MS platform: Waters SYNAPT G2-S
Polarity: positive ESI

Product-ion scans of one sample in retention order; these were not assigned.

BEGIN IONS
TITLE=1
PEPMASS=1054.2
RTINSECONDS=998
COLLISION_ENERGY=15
147.1 12
207.0 21
221.1 42
222.1 9
267.0 16
281.0 81
282.0 22
295.1 9
341.0 33
342.0 10
355.1 100
356.1 35
357.1 19
415.0 16
429.1 23
430.1 11
503.1 9
1054.2 52
END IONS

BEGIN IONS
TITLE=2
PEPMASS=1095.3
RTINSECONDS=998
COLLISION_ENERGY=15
281.0 11
350.5 58
359.7 12
406.1 11
409.6 26
563.5 100
663.2 30
693.7 19
857.2 16
882.9 19
901.9 10
1054.3 13
1054.7 19
1055.2 31
1056.3 30
1057.2 11
1057.3 15
1095.3 20
END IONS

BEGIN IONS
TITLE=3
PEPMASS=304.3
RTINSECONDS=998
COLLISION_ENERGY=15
94.9 53
138.9 13
149.0 14
212.2 17
212.2 33
237.0 19
239.0 14
253.9 14
259.6 9
267.0 16
304.3 100
END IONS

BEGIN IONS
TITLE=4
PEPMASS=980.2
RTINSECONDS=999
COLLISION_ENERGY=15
73.0 10
147.1 20
207.0 29
221.1 52
267.0 11
281.0 100
282.0 21
283.0 10
341.0 58
342.0 14
343.0 10
355.1 60
356.1 15
415.0 13
429.1 48
430.1 22
503.1 21
980.2 32
END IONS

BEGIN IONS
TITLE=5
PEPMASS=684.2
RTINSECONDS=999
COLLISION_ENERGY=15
73.0 23
147.1 22
207.0 14
221.1 30
267.0 34
268.0 10
281.0 8
325.0 17
341.0 100
342.0 40
343.0 11
355.1 39
402.0 13
429.1 65
430.1 21
431.1 28
432.1 13
684.2 29
END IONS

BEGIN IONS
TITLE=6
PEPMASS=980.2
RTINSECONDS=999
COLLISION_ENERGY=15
147.1 22
207.0 29
221.1 41
267.0 15
281.0 100
282.0 24
283.0 9
341.0 64
342.0 20
355.1 63
356.1 23
415.0 18
416.0 9
429.1 44
430.1 16
503.1 20
504.1 11
980.2 44
END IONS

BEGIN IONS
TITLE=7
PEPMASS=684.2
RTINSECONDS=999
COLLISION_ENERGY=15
73.0 24
147.1 31
207.0 54
221.1 20
221.1 30
267.0 33
281.0 14
341.0 100
342.0 25
342.0 22
343.0 42
355.1 47
356.1 16
401.0 12
429.1 59
430.1 38
431.1 19
684.2 31
END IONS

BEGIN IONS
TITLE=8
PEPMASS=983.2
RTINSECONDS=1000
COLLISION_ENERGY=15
147.1 50
197.9 27
207.0 28
221.1 85
222.1 39
281.0 100
282.0 51
283.0 56
341.0 96
342.0 32
343.0 56
355.1 54
356.1 45
357.1 66
430.1 37
431.1 42
983.2 68
983.2 41
END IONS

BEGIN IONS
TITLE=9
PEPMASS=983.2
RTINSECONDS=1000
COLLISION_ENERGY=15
147.1 32
207.0 23
221.1 52
281.0 100
282.0 26
283.0 37
341.0 57
342.0 21
343.0 15
355.1 34
356.1 24
357.1 57
429.1 28
430.1 33
431.1 28
432.1 17
503.1 19
983.2 73
END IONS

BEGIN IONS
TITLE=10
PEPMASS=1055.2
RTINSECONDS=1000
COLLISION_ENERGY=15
147.1 18
207.0 13
221.1 66
267.0 22
281.0 94
282.0 36
283.0 12
341.0 39
342.0 16
355.1 100
356.1 47
357.1 22
415.0 12
429.1 36
430.1 11
431.1 11
503.1 13
1055.2 61
END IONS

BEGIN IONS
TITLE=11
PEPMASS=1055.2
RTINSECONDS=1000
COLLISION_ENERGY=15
147.1 20
207.0 27
221.1 62
222.1 15
267.0 16
281.0 100
282.0 28
341.0 46
343.0 9
355.1 100
356.1 41
357.1 22
415.0 9
429.1 32
430.1 20
431.1 10
503.1 13
1055.2 58
END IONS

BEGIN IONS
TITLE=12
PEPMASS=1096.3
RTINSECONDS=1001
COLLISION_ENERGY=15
83.6 41
357.2 39
594.6 37
624.3 55
876.8 38
980.2 100
981.2 87
982.2 95
983.2 69
1022.3 78
1054.3 73
1055.3 57
1056.2 95
1056.3 62
1057.2 66
1058.3 64
1059.3 60
1096.3 82
END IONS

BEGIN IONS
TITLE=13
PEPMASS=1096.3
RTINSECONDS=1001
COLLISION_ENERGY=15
153.0 25
232.8 37
243.3 100
253.9 21
260.6 25
335.1 22
421.9 22
460.3 24
519.2 24
702.4 24
808.7 24
816.1 24
896.9 22
909.1 24
910.8 22
937.6 48
1037.2 24
1096.3 29
END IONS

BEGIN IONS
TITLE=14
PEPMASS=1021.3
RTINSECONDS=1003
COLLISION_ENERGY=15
249.1 38
281.0 28
282.0 47
341.0 91
709.2 55
925.8 32
975.1 87
1021.2 100
1021.3 74
1021.3 40
END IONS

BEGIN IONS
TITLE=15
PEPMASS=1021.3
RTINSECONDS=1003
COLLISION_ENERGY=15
174.7 24
199.2 34
556.9 34
1021.2 36
1021.2 100
END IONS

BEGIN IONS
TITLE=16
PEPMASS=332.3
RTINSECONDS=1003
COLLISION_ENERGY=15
63.8 3
72.3 7
91.1 25
95.9 3
123.0 6
127.8 3
138.9 6
157.0 3
163.0 4
165.0 4
174.0 3
178.7 5
219.0 3
240.3 34
241.3 6
313.7 5
330.1 3
332.3 100
END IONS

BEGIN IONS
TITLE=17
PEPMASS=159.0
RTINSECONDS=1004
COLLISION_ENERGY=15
71.1 100
88.3 76
89.0 75
105.0 62
119.2 66
129.0 55
131.0 66
142.0 86
154.1 76
END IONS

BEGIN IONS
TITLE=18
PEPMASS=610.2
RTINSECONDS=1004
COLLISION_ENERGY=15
147.1 27
149.1 13
207.0 8
221.1 35
222.1 19
252.3 9
267.0 94
268.0 24
281.0 72
355.1 100
356.1 25
357.1 27
401.0 19
402.0 18
403.0 9
419.2 10
489.0 12
610.2 15
END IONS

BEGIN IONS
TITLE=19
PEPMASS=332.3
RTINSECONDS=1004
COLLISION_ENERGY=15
91.1 25
138.9 19
159.0 3
163.0 3
173.0 3
177.0 4
191.0 3
191.0 3
217.0 3
219.0 7
231.0 3
240.3 47
241.3 6
242.3 4
258.8 3
267.3 7
269.0 4
332.3 100
END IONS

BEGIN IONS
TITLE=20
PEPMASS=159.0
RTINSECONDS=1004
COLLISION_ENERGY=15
61.6 47
63.5 53
69.0 63
86.5 100
100.0 67
101.0 64
111.0 77
113.0 83
117.0 53
131.0 64
END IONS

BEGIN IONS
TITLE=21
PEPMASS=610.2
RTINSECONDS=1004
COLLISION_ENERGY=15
73.0 21
147.1 36
221.1 60
223.1 25
265.0 20
267.0 71
268.0 25
281.0 73
327.0 16
355.1 100
356.1 19
356.1 34
357.1 23
401.0 28
402.0 17
415.0 24
578.6 24
610.2 36
END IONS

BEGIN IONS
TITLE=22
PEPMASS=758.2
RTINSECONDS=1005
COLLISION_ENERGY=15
147.1 25
207.0 28
208.0 10
221.1 34
267.0 11
281.0 35
281.0 100
282.0 32
283.0 23
327.0 15
341.0 61
342.0 29
355.1 21
415.0 20
429.1 27
430.1 10
503.1 26
758.2 22
END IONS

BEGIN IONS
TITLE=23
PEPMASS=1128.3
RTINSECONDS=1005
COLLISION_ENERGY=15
147.1 14
207.0 25
221.1 43
267.0 10
281.0 53
282.0 17
341.0 35
343.0 9
355.1 100
356.1 19
357.1 21
415.0 15
429.1 72
430.1 22
431.1 8
459.6 12
1128.3 37
1128.3 10
END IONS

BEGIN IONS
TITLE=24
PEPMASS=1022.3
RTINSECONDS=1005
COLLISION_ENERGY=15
246.1 92
268.5 66
352.0 86
400.3 56
471.7 72
480.3 100
499.1 86
531.5 54
543.6 68
561.6 60
572.4 66
719.6 90
872.2 66
877.9 78
920.6 74
932.0 76
1006.7 100
1022.3 86
END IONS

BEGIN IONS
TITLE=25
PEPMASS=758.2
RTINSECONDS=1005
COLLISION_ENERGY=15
73.0 18
147.1 10
207.0 18
221.1 37
222.1 11
267.0 9
281.0 100
282.0 31
327.0 14
341.0 19
341.0 24
342.0 16
355.1 11
415.0 19
429.1 18
503.1 20
504.1 14
758.2 33
END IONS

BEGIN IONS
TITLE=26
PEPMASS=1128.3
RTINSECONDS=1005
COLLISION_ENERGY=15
147.1 10
207.0 21
221.1 42
222.1 7
267.0 14
281.0 61
282.0 11
283.0 7
341.0 40
342.0 10
355.1 100
356.1 25
415.0 7
429.1 71
430.1 8
431.1 17
1128.2 10
1128.3 40
END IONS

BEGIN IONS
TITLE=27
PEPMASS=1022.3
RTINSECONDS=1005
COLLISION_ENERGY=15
53.6 47
253.1 35
308.5 89
406.2 58
451.7 98
675.6 42
703.4 30
717.2 86
776.8 40
807.0 53
845.8 54
856.9 30
875.0 35
923.8 63
927.4 100
935.5 65
992.3 68
1015.4 49
END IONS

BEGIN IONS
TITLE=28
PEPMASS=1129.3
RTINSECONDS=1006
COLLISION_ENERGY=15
147.1 15
207.0 28
221.1 58
222.1 22
281.0 80
341.0 48
342.0 26
355.1 100
356.1 34
357.1 16
429.1 74
430.1 26
431.1 19
1054.2 17
1056.3 14
1058.2 18
1097.3 18
1129.3 57
END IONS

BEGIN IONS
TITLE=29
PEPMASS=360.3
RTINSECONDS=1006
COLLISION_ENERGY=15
91.1 13
91.2 11
140.4 20
149.0 14
213.4 11
216.7 13
233.5 9
237.7 16
259.5 13
268.3 24
268.3 31
268.7 14
269.3 24
279.1 9
296.3 21
315.7 17
358.1 19
360.3 100
END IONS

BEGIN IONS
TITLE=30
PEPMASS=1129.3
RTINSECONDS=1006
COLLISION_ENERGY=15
147.1 15
207.0 31
221.1 88
222.1 14
225.0 13
267.0 25
281.0 73
282.0 18
341.0 41
355.1 100
356.1 49
357.1 16
369.1 10
429.1 85
430.1 27
431.1 17
1129.2 17
1129.3 58
END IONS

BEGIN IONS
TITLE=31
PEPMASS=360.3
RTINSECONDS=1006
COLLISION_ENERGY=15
91.1 17
91.9 8
105.0 15
171.8 18
183.0 15
221.0 10
268.3 98
269.3 11
269.3 15
279.1 17
284.9 7
288.0 8
289.0 7
297.6 19
330.0 8
360.2 8
360.4 100
360.4 16
END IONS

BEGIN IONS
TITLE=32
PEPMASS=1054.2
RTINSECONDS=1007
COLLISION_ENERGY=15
73.0 10
147.1 10
207.0 26
221.1 44
222.1 12
267.0 17
281.0 84
282.0 14
283.0 11
341.0 36
342.0 12
355.1 100
356.1 36
415.0 18
429.1 30
430.1 9
503.1 16
1054.2 43
END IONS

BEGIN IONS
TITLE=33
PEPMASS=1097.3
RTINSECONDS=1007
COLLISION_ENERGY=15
100.9 30
207.6 39
298.5 47
302.0 50
503.6 63
543.1 32
632.4 100
788.5 54
800.7 36
877.5 37
878.2 63
957.5 40
1054.2 41
1055.2 45
1056.2 67
1057.3 31
1092.2 46
1097.3 30
END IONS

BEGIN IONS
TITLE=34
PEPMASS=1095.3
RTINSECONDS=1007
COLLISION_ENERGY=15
181.7 37
350.3 43
382.5 57
398.4 19
515.3 24
522.5 31
539.7 46
640.6 24
698.3 19
713.6 25
795.3 38
795.4 58
805.9 22
854.9 24
872.2 43
1012.9 49
1054.7 19
1095.3 100
END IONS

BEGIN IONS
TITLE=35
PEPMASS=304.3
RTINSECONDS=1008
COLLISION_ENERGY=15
51.3 12
75.3 17
81.9 18
107.1 28
130.3 22
184.6 37
212.2 45
212.2 100
237.0 22
291.8 19
304.3 16
304.3 48
END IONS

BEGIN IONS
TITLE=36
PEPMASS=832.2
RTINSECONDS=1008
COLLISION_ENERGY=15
73.0 14
147.1 9
207.0 19
221.1 31
267.0 32
281.0 53
327.0 12
341.0 24
355.1 100
356.1 31
357.1 32
401.0 9
401.0 13
415.0 11
422.2 9
429.1 13
513.8 9
832.2 44
END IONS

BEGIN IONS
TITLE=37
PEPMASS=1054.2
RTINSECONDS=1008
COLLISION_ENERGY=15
147.1 10
207.0 18
221.1 49
222.1 9
267.0 11
281.0 82
282.0 22
341.0 34
343.0 7
355.1 100
356.1 29
357.1 11
415.0 15
416.0 8
429.1 25
430.1 10
503.1 22
1054.2 42
END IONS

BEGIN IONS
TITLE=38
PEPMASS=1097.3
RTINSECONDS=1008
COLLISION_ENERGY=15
498.7 31
575.8 33
616.3 32
689.3 44
732.6 37
800.5 47
835.4 32
858.8 32
889.5 26
902.0 39
998.6 32
1055.3 46
1055.3 61
1056.2 100
1057.2 79
1057.9 26
1097.3 33
1097.3 80
END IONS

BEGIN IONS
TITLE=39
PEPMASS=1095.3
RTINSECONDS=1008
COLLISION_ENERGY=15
57.7 17
281.0 19
622.3 17
670.2 19
671.5 25
694.1 27
700.6 27
703.9 22
768.0 20
808.7 19
823.0 25
838.1 44
879.3 67
908.9 61
973.2 25
1006.9 37
1044.0 22
1095.3 100
END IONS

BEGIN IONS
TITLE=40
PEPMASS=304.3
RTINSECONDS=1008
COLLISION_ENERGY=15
91.1 8
137.1 10
138.9 7
159.0 8
167.1 14
197.2 7
198.9 19
205.0 7
206.9 14
212.2 100
213.2 9
213.2 29
220.9 15
265.0 21
267.0 11
269.9 14
271.7 12
304.3 55
END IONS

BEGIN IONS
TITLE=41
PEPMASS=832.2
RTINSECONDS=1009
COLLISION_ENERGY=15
147.1 10
207.0 13
207.0 10
221.1 40
267.0 35
269.0 9
281.0 57
327.0 7
341.0 20
342.0 16
347.8 10
355.1 100
356.1 39
357.0 18
415.0 8
416.0 11
503.1 10
832.2 58
END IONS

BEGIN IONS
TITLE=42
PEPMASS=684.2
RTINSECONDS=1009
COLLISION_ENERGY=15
73.0 20
147.1 22
207.0 27
221.1 38
222.1 12
267.0 29
268.0 13
281.0 23
283.0 12
341.0 100
342.0 41
343.0 15
355.1 19
429.1 53
430.1 10
431.1 10
684.2 13
684.2 20
END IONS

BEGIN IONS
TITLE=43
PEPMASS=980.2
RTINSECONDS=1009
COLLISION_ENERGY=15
73.0 22
147.1 21
207.0 23
221.1 47
267.0 10
281.0 100
282.0 16
283.0 14
341.0 62
343.0 14
355.1 48
356.1 13
401.0 12
415.0 16
429.1 53
431.1 11
503.1 20
980.2 56
END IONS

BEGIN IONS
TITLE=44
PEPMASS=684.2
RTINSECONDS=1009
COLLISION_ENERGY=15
73.0 9
147.1 11
207.0 27
221.1 19
267.0 30
281.0 24
282.0 17
327.0 10
341.0 100
342.0 22
343.0 11
355.1 30
356.1 10
401.0 10
429.1 99
430.1 26
684.2 15
684.2 10
END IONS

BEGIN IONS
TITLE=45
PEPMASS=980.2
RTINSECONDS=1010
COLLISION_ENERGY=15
147.1 25
207.0 18
221.1 49
267.0 13
281.0 100
282.0 16
282.0 10
327.0 10
341.0 69
342.0 23
355.1 60
355.1 19
356.1 16
429.1 36
430.1 16
503.1 23
504.1 15
980.2 38
END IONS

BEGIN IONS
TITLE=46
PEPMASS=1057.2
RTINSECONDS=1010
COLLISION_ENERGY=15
221.1 57
222.1 24
267.0 19
281.0 73
282.0 17
283.0 29
341.0 31
342.0 21
343.0 24
355.1 87
356.1 18
356.1 25
357.1 44
358.1 13
429.1 18
431.1 14
1055.2 18
1057.2 100
END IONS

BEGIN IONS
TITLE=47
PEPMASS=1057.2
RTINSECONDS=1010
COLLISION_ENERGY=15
147.1 26
207.0 27
221.1 94
222.1 17
223.1 18
281.0 93
282.0 61
283.0 37
341.0 44
343.0 24
355.1 100
356.1 68
357.1 62
357.1 20
429.1 17
431.1 23
1057.2 77
1057.3 25
END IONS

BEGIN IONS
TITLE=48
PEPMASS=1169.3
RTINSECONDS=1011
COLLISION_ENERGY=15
143.3 24
501.0 28
894.9 20
1054.3 39
1055.2 100
1055.3 22
1056.3 58
1057.3 45
1095.3 44
1096.3 20
1097.3 19
1100.1 21
1128.3 20
1129.3 52
1130.2 25
1130.3 47
1131.3 29
1134.3 22
END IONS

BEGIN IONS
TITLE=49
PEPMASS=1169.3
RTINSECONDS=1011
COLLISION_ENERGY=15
177.1 46
200.0 65
272.3 100
355.7 43
360.0 45
401.0 53
429.4 46
454.3 57
710.3 81
764.8 52
793.8 49
813.2 59
819.7 41
827.0 41
886.4 62
1041.3 55
1095.2 51
1169.3 73
END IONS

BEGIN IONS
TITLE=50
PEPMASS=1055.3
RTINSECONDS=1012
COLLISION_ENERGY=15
73.0 9
147.1 10
207.0 23
221.1 60
222.1 10
267.0 16
281.0 90
282.0 21
283.0 12
295.1 10
341.0 34
355.1 100
356.1 35
357.1 20
429.1 35
430.1 19
503.1 14
1055.2 52
END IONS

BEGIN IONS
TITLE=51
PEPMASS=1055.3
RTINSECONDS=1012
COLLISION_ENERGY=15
147.1 12
207.0 28
221.1 50
222.1 15
267.0 17
281.0 82
282.0 25
283.0 12
341.0 37
355.1 100
356.1 33
357.1 26
415.0 10
416.0 11
429.1 33
430.1 15
503.1 13
1055.2 40
END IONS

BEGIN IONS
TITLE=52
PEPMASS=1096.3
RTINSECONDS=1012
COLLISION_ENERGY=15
63.9 31
100.5 30
184.2 35
194.0 38
669.7 32
677.6 31
712.5 31
799.6 40
907.2 33
981.2 54
989.1 44
1016.2 40
1054.3 81
1055.3 55
1056.3 36
1057.3 81
1058.3 63
1096.3 100
END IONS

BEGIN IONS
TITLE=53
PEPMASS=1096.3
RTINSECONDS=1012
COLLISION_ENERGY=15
293.2 44
296.5 47
341.1 42
418.1 63
459.4 65
468.1 49
634.2 55
668.4 73
714.2 100
751.8 47
811.2 54
841.1 55
1013.9 57
1068.5 75
1092.7 57
1096.2 47
1096.3 46
1096.3 55
END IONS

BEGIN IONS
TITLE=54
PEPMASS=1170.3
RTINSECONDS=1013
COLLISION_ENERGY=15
208.1 32
486.9 39
558.5 49
677.9 38
779.3 36
815.5 34
1054.2 70
1055.2 47
1056.2 100
1096.3 39
1128.3 71
1128.3 42
1129.3 45
1129.3 64
1130.3 54
1131.2 36
1132.3 47
1170.3 70
END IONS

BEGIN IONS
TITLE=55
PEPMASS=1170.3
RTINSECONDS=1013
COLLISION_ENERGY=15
165.7 100
308.9 12
370.7 10
439.0 9
488.2 11
590.7 26
594.6 11
727.4 10
836.6 14
866.6 10
873.4 12
889.4 10
976.9 9
1013.8 15
1033.5 10
1046.8 11
1139.7 10
1170.3 19
END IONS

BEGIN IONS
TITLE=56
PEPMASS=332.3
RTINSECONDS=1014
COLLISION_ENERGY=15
56.1 6
58.1 4
91.1 32
138.9 6
170.7 3
177.0 3
184.2 3
195.0 4
201.0 3
219.0 6
221.0 4
240.3 42
241.3 4
250.9 3
254.8 7
264.7 4
286.2 3
332.3 100
END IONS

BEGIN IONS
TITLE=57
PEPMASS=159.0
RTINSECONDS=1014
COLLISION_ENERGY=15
51.4 100
63.0 47
94.2 25
105.7 40
106.7 29
109.5 45
127.0 49
131.0 36
140.8 25
END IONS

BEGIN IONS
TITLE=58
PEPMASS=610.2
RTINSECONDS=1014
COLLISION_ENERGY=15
73.0 13
147.1 30
221.1 35
223.1 11
249.0 12
267.0 96
268.0 13
269.0 22
281.0 97
282.0 14
328.0 18
355.1 100
356.1 59
357.1 46
401.0 12
415.0 12
578.1 13
610.2 20
END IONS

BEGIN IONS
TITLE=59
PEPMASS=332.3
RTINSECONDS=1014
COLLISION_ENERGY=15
91.1 39
104.9 2
138.9 13
157.0 2
165.0 5
179.0 2
182.8 3
183.0 2
184.8 3
219.0 2
240.3 41
240.3 9
241.3 3
241.3 7
261.1 6
261.4 4
316.9 3
332.3 100
END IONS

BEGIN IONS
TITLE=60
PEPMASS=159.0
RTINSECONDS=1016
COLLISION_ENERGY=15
63.0 100
113.0 59
131.0 97
END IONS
